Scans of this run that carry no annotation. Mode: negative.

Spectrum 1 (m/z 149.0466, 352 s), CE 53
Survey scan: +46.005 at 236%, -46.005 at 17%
strong (>30%): 91.9879 91.9939 123.4043 85.6868 79.0976 50.6152

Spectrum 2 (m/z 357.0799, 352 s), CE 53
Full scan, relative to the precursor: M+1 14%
strong (>30%): 357.0798 80.9658 281.2045 330.9365 71.0504 64.9325

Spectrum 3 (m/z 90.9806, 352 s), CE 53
strong (>30%): 72.1919 57.4508 61.4371

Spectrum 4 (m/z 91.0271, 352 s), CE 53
strong (>30%): 86.6905 80.6978 69.1177 54.4884 50.6078

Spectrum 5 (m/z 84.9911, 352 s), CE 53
strong (>30%): 84.9914
medium (5-30%): 57.3785

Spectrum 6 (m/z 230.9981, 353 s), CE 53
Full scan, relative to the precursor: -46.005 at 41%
strong (>30%): 68.9959 143.9503 123.1135 85.9734

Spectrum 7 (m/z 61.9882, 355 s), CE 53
strong (>30%): 61.9883

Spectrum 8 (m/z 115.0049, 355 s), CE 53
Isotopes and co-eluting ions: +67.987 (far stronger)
strong (>30%): 91.9892 70.5878 85.7699 98.0576
medium (5-30%): 66.6747 75.5555 78.7720 55.5817

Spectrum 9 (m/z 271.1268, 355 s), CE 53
strong (>30%): 80.2319 104.5276 167.5672 151.5771 127.6578 154.9922 61.0333 58.1542 71.6911 57.3520

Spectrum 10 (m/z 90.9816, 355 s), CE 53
strong (>30%): 74.8619 86.6956 53.8636 59.7940 57.8748

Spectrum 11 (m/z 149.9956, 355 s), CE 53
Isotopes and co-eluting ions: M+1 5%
strong (>30%): 91.9905
medium (5-30%): 70.8765 86.6962 68.5778

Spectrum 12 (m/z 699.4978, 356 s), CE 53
strong (>30%): 78.9593
medium (5-30%): 623.7800 646.0105 565.5383 244.2305 257.9640 177.0064 322.8671 236.7713 175.2053

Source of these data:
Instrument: Thermo Q Exactive Orbitrap
Run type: pooled QC
Sample: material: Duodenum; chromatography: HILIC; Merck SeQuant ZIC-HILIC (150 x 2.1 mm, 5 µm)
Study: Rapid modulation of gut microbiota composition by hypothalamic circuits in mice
